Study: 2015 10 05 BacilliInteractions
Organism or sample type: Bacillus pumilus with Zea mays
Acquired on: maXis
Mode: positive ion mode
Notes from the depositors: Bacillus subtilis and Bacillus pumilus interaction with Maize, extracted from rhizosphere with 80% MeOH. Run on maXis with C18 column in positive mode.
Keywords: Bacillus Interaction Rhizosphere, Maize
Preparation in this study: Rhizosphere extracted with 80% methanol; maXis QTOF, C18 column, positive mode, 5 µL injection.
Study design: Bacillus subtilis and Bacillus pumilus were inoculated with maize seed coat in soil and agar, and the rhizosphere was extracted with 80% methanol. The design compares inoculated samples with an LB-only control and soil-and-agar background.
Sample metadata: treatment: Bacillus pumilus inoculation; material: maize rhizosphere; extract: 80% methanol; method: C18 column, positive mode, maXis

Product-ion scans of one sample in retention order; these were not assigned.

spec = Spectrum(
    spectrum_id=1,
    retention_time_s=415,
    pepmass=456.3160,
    ions=[
    (95.084, 603),
    (107.089, 492),
    (109.100, 563),
    (117.088, 1000),
    (159.116, 833),
    (205.053, 492),
    (205.124, 524),
    (207.137, 524),
    (207.170, 532),
    (217.202, 508),
    (233.176, 619),
    (256.164, 484),
    (293.169, 500),
    (313.169, 675),
    (313.196, 603),
    (313.220, 580),
    (315.234, 516),
    (337.766, 492),
    (389.250, 611),
    (429.286, 587),
    (447.283, 516),
    (448.294, 484)
]
)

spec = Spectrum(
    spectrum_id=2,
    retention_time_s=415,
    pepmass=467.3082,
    ions=[
    (95.083, 35),
    (117.089, 57),
    (134.981, 48),
    (143.113, 35),
    (152.152, 29),
    (164.115, 31),
    (172.098, 30),
    (186.042, 29),
    (209.136, 30),
    (232.136, 76),
    (260.963, 37),
    (284.821, 32),
    (286.976, 39),
    (308.374, 34),
    (313.207, 38),
    (327.192, 31),
    (337.270, 142),
    (387.199, 38),
    (411.189, 31),
    (464.811, 31),
    (465.239, 59),
    (467.307, 1000)
]
)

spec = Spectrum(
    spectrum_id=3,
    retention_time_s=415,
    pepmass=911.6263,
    ions=[
    (115.071, 8),
    (117.091, 17),
    (118.096, 7),
    (133.082, 7),
    (164.919, 6),
    (175.131, 14),
    (176.146, 6),
    (197.120, 8),
    (290.215, 7),
    (429.185, 8),
    (463.119, 6),
    (475.784, 6),
    (491.709, 6),
    (536.079, 7),
    (626.651, 7),
    (790.942, 6),
    (896.367, 8),
    (897.862, 9),
    (907.742, 6),
    (908.661, 7),
    (909.643, 7),
    (911.625, 1000)
]
)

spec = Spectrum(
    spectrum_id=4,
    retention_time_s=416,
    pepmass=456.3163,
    ions=[
    (80.054, 448),
    (99.081, 442),
    (107.965, 366),
    (115.077, 791),
    (117.092, 878),
    (118.094, 349),
    (118.977, 372),
    (121.102, 640),
    (157.131, 500),
    (164.927, 546),
    (172.098, 587),
    (173.098, 604),
    (177.160, 360),
    (189.164, 459),
    (233.176, 535),
    (255.158, 500),
    (272.224, 407),
    (292.166, 395),
    (313.197, 768),
    (320.875, 378),
    (331.218, 965),
    (447.288, 1000)
]
)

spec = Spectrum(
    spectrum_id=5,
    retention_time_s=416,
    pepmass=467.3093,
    ions=[
    (93.073, 39),
    (97.068, 32),
    (107.085, 30),
    (123.115, 38),
    (131.070, 30),
    (134.982, 31),
    (156.081, 35),
    (169.026, 88),
    (172.096, 50),
    (187.040, 33),
    (203.112, 57),
    (215.912, 33),
    (223.158, 34),
    (247.045, 30),
    (252.152, 39),
    (295.116, 34),
    (319.200, 31),
    (331.205, 36),
    (337.274, 92),
    (349.043, 36),
    (353.193, 43),
    (467.309, 1000)
]
)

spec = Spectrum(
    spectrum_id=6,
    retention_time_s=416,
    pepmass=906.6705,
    ions=[
    (101.097, 130),
    (104.076, 113),
    (115.076, 226),
    (117.091, 1000),
    (131.070, 508),
    (157.125, 282),
    (168.113, 111),
    (172.101, 111),
    (175.134, 855),
    (212.090, 168),
    (233.176, 443),
    (245.114, 128),
    (258.889, 119),
    (291.215, 179),
    (292.222, 143),
    (349.254, 166),
    (367.266, 147),
    (424.765, 113),
    (494.224, 169),
    (573.747, 141),
    (797.543, 137),
    (906.668, 407)
]
)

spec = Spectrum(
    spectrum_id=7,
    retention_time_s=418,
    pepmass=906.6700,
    ions=[
    (99.081, 142),
    (115.074, 251),
    (117.093, 1000),
    (118.094, 140),
    (118.921, 148),
    (118.946, 171),
    (131.069, 650),
    (132.073, 176),
    (154.943, 161),
    (172.096, 231),
    (175.134, 733),
    (205.107, 176),
    (233.174, 477),
    (234.176, 161),
    (399.279, 161),
    (479.756, 155),
    (493.221, 155),
    (568.715, 161),
    (629.022, 179),
    (671.265, 148),
    (828.442, 145),
    (906.663, 661)
]
)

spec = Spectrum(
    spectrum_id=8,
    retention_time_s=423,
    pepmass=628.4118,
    ions=[
    (89.060, 140),
    (91.055, 142),
    (95.090, 111),
    (105.070, 106),
    (111.078, 106),
    (133.086, 270),
    (146.092, 135),
    (153.093, 111),
    (173.097, 109),
    (177.117, 113),
    (190.958, 125),
    (225.120, 104),
    (237.927, 104),
    (245.011, 102),
    (313.905, 106),
    (407.208, 104),
    (449.255, 128),
    (450.752, 114),
    (467.851, 109),
    (543.009, 107),
    (626.733, 125),
    (628.407, 1000)
]
)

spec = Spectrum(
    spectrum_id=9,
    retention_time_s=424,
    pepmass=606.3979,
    ions=[
    (102.069, 108),
    (127.038, 97),
    (131.087, 127),
    (133.055, 130),
    (133.087, 170),
    (135.090, 110),
    (138.988, 98),
    (144.076, 103),
    (145.022, 110),
    (146.090, 110),
    (163.927, 107),
    (172.092, 108),
    (177.124, 103),
    (232.103, 98),
    (301.150, 105),
    (327.162, 97),
    (339.207, 105),
    (417.251, 100),
    (504.251, 110),
    (507.278, 108),
    (582.673, 112),
    (606.395, 1000)
]
)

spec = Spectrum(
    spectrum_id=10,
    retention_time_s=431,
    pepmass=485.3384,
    ions=[
    (99.086, 464),
    (115.078, 363),
    (117.090, 905),
    (132.988, 369),
    (172.096, 1000),
    (175.135, 565),
    (186.114, 488),
    (198.129, 357),
    (228.858, 363),
    (240.091, 405),
    (251.180, 447),
    (254.096, 827),
    (266.942, 357),
    (273.169, 464),
    (313.202, 560),
    (314.210, 399),
    (315.251, 440),
    (325.156, 357),
    (371.232, 458),
    (389.248, 500),
    (429.285, 476),
    (437.225, 381)
]
)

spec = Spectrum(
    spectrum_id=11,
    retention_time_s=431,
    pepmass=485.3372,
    ions=[
    (97.025, 299),
    (102.066, 397),
    (111.044, 343),
    (117.090, 623),
    (123.047, 304),
    (123.118, 309),
    (123.946, 343),
    (130.086, 338),
    (172.097, 779),
    (173.099, 314),
    (175.130, 284),
    (186.117, 314),
    (249.099, 333),
    (254.098, 1000),
    (255.156, 417),
    (267.156, 299),
    (299.198, 323),
    (331.232, 319),
    (341.853, 289),
    (371.234, 377),
    (389.254, 608),
    (447.284, 696)
]
)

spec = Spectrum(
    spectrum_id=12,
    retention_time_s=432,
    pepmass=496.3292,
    ions=[
    (109.068, 20),
    (117.091, 34),
    (139.080, 24),
    (164.926, 27),
    (172.094, 21),
    (186.116, 27),
    (240.091, 24),
    (241.202, 21),
    (255.161, 24),
    (265.152, 23),
    (289.133, 21),
    (310.700, 20),
    (313.198, 26),
    (314.209, 23),
    (328.837, 20),
    (331.275, 23),
    (332.222, 23),
    (351.287, 22),
    (472.338, 21),
    (475.723, 24),
    (493.225, 28),
    (496.329, 1000)
]
)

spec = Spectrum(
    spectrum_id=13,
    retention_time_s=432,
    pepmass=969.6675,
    ions=[
    (78.088, 10),
    (97.098, 13),
    (101.092, 10),
    (117.092, 22),
    (133.085, 14),
    (164.926, 11),
    (175.131, 17),
    (254.157, 11),
    (259.171, 12),
    (303.045, 13),
    (322.141, 11),
    (417.218, 12),
    (417.283, 11),
    (422.045, 13),
    (580.793, 15),
    (595.970, 15),
    (828.276, 11),
    (965.714, 12),
    (966.722, 16),
    (967.286, 14),
    (968.044, 13),
    (969.668, 1000)
]
)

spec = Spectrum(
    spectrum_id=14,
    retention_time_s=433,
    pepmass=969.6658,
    ions=[
    (107.963, 11),
    (118.098, 11),
    (144.073, 14),
    (164.924, 10),
    (174.018, 13),
    (175.134, 12),
    (185.170, 13),
    (188.125, 12),
    (254.101, 13),
    (271.208, 10),
    (272.214, 12),
    (287.114, 10),
    (306.854, 11),
    (307.091, 12),
    (349.231, 10),
    (437.138, 12),
    (486.161, 11),
    (704.615, 11),
    (750.232, 13),
    (872.345, 12),
    (880.786, 11),
    (969.668, 1000)
]
)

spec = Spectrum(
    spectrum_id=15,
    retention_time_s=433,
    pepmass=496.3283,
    ions=[
    (80.058, 33),
    (119.887, 27),
    (124.037, 29),
    (128.956, 29),
    (134.027, 27),
    (159.118, 31),
    (164.936, 28),
    (186.111, 41),
    (196.777, 26),
    (210.106, 30),
    (252.149, 27),
    (268.115, 36),
    (282.167, 27),
    (291.209, 27),
    (322.876, 31),
    (331.203, 39),
    (360.872, 32),
    (369.214, 31),
    (389.244, 33),
    (447.300, 31),
    (494.570, 30),
    (496.327, 1000)
]
)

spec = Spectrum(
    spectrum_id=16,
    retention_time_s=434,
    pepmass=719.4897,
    ions=[
    (102.067, 31),
    (107.967, 21),
    (133.086, 52),
    (151.082, 25),
    (177.118, 36),
    (188.111, 26),
    (189.015, 24),
    (199.133, 48),
    (222.878, 26),
    (268.165, 22),
    (296.690, 26),
    (301.138, 24),
    (355.180, 26),
    (451.223, 24),
    (462.816, 23),
    (467.300, 22),
    (500.088, 40),
    (594.645, 22),
    (677.447, 25),
    (716.453, 27),
    (716.886, 21),
    (719.492, 1000)
]
)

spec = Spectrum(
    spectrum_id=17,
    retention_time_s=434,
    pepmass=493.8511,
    ions=[
    (107.966, 677),
    (117.094, 605),
    (124.936, 508),
    (155.010, 484),
    (186.112, 476),
    (203.112, 573),
    (217.106, 573),
    (232.136, 807),
    (254.102, 508),
    (258.160, 573),
    (261.156, 492),
    (267.114, 484),
    (277.892, 508),
    (303.087, 508),
    (313.200, 823),
    (323.076, 500),
    (340.839, 597),
    (371.232, 1000),
    (382.978, 541),
    (444.271, 468),
    (487.335, 605),
    (491.431, 524)
]
)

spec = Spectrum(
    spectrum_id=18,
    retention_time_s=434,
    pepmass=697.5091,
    ions=[
    (99.083, 322),
    (101.095, 352),
    (124.083, 371),
    (144.078, 1000),
    (146.095, 416),
    (157.099, 312),
    (157.125, 485),
    (166.089, 327),
    (172.101, 465),
    (173.085, 381),
    (176.105, 361),
    (177.113, 678),
    (188.102, 876),
    (221.138, 520),
    (286.014, 342),
    (327.202, 307),
    (438.224, 342),
    (438.782, 332),
    (477.846, 317),
    (549.324, 346),
    (643.325, 327),
    (695.379, 337)
]
)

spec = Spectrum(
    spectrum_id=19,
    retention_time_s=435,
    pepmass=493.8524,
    ions=[
    (87.046, 570),
    (107.087, 531),
    (117.092, 664),
    (120.007, 562),
    (131.070, 1000),
    (172.098, 625),
    (175.132, 477),
    (219.158, 508),
    (230.208, 547),
    (261.153, 586),
    (265.087, 477),
    (289.126, 695),
    (306.861, 492),
    (308.147, 555),
    (349.203, 531),
    (350.892, 438),
    (372.894, 414),
    (387.168, 461),
    (389.248, 414),
    (426.939, 461),
    (459.034, 500),
    (490.453, 477)
]
)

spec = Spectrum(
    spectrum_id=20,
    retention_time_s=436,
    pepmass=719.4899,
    ions=[
    (103.064, 79),
    (107.971, 81),
    (146.097, 72),
    (149.085, 62),
    (161.093, 63),
    (166.094, 107),
    (168.107, 63),
    (185.075, 62),
    (187.773, 64),
    (193.110, 73),
    (200.129, 60),
    (211.121, 61),
    (215.165, 60),
    (216.140, 70),
    (469.232, 76),
    (477.546, 66),
    (483.320, 68),
    (484.781, 62),
    (543.312, 66),
    (617.487, 61),
    (716.449, 61),
    (719.489, 1000)
]
)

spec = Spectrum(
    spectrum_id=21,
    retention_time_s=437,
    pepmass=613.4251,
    ions=[
    (87.048, 388),
    (89.060, 546),
    (102.069, 830),
    (114.092, 344),
    (117.097, 426),
    (118.081, 415),
    (124.084, 618),
    (133.087, 1000),
    (140.101, 563),
    (175.143, 415),
    (177.115, 568),
    (177.156, 486),
    (179.111, 453),
    (183.057, 355),
    (207.111, 350),
    (217.114, 344),
    (233.173, 388),
    (235.795, 432),
    (253.179, 361),
    (354.005, 404),
    (365.168, 415),
    (492.825, 366)
]
)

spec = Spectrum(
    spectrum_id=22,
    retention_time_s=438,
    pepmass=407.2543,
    ions=[
    (113.000, 1000),
    (144.006, 88),
    (145.106, 68),
    (155.086, 95),
    (161.096, 75),
    (164.924, 72),
    (169.027, 583),
    (170.032, 126),
    (172.921, 86),
    (174.068, 75),
    (177.163, 72),
    (179.074, 67),
    (184.016, 71),
    (186.115, 76),
    (193.984, 77),
    (218.091, 80),
    (248.243, 72),
    (253.113, 95),
    (288.872, 107),
    (309.153, 80),
    (349.203, 128),
    (389.181, 68)
]
)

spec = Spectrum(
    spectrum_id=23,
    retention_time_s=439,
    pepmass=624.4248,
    ions=[
    (289.942, 20),
    (331.954, 28),
    (393.969, 41),
    (413.975, 23),
    (415.972, 28),
    (455.988, 30),
    (475.996, 27),
    (477.990, 52),
    (540.005, 124),
    (541.005, 26),
    (558.016, 42),
    (622.029, 1000)
]
)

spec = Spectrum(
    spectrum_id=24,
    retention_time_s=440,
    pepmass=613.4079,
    ions=[
    (66.988, 76),
    (80.058, 110),
    (88.048, 84),
    (89.059, 68),
    (102.065, 128),
    (107.967, 92),
    (119.099, 73),
    (124.077, 75),
    (133.086, 123),
    (151.067, 66),
    (168.066, 73),
    (172.104, 73),
    (175.131, 66),
    (177.114, 183),
    (217.106, 69),
    (243.145, 69),
    (254.145, 88),
    (299.161, 69),
    (323.094, 77),
    (506.343, 70),
    (527.273, 76),
    (613.402, 1000)
]
)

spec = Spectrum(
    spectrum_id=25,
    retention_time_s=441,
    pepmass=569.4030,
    ions=[
    (89.063, 701),
    (107.969, 403),
    (116.082, 403),
    (117.096, 424),
    (124.081, 431),
    (131.072, 590),
    (133.020, 437),
    (133.086, 1000),
    (149.099, 625),
    (150.077, 500),
    (157.084, 389),
    (165.077, 528),
    (168.115, 424),
    (191.126, 410),
    (221.152, 507),
    (245.021, 625),
    (309.895, 437),
    (313.202, 444),
    (361.229, 569),
    (445.236, 507),
    (463.256, 479),
    (525.353, 403)
]
)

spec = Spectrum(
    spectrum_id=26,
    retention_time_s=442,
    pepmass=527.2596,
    ions=[
    (106.071, 88),
    (110.029, 102),
    (131.072, 173),
    (133.087, 151),
    (177.061, 87),
    (177.111, 86),
    (188.106, 102),
    (210.089, 205),
    (212.934, 87),
    (217.097, 90),
    (249.077, 102),
    (289.126, 90),
    (301.134, 102),
    (305.164, 150),
    (309.129, 87),
    (316.078, 86),
    (469.228, 88),
    (477.264, 92),
    (524.351, 106),
    (524.667, 92),
    (525.348, 273),
    (527.262, 1000)
]
)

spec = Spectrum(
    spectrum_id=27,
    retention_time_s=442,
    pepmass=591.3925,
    ions=[
    (111.072, 100),
    (124.079, 100),
    (133.087, 267),
    (147.115, 113),
    (172.098, 92),
    (173.078, 107),
    (182.104, 91),
    (186.126, 86),
    (191.142, 98),
    (244.937, 88),
    (270.727, 101),
    (277.150, 110),
    (278.824, 98),
    (285.097, 89),
    (321.156, 88),
    (330.188, 89),
    (346.185, 110),
    (477.298, 92),
    (490.801, 95),
    (516.030, 94),
    (527.248, 88),
    (591.390, 1000)
]
)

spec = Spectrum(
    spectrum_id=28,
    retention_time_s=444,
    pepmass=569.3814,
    ions=[
    (115.075, 63),
    (121.107, 85),
    (124.085, 71),
    (133.080, 102),
    (143.082, 63),
    (147.043, 63),
    (164.092, 64),
    (164.982, 72),
    (172.094, 144),
    (203.079, 63),
    (272.076, 62),
    (310.304, 73),
    (323.226, 73),
    (356.102, 80),
    (358.237, 64),
    (388.009, 70),
    (530.304, 67),
    (532.338, 81),
    (538.664, 63),
    (563.360, 80),
    (566.867, 63),
    (569.377, 1000)
]
)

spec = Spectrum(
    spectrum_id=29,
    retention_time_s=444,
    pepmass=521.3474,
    ions=[
    (99.081, 111),
    (103.076, 255),
    (115.076, 136),
    (117.090, 152),
    (129.051, 114),
    (131.070, 1000),
    (133.088, 179),
    (144.056, 111),
    (167.111, 116),
    (171.106, 130),
    (177.053, 200),
    (177.171, 139),
    (189.119, 121),
    (197.097, 132),
    (213.059, 121),
    (230.117, 118),
    (250.019, 118),
    (317.156, 262),
    (461.266, 134),
    (479.244, 123),
    (496.836, 130),
    (502.672, 148)
]
)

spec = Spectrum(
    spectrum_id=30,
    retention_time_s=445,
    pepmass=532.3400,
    ions=[
    (80.056, 85),
    (124.081, 111),
    (131.071, 183),
    (134.056, 89),
    (153.073, 75),
    (168.154, 75),
    (172.097, 84),
    (189.120, 93),
    (206.093, 90),
    (247.096, 88),
    (249.988, 79),
    (255.105, 124),
    (261.162, 97),
    (289.144, 77),
    (298.181, 79),
    (343.223, 85),
    (421.367, 83),
    (496.329, 794),
    (496.829, 581),
    (497.331, 196),
    (529.268, 82),
    (532.341, 1000)
]
)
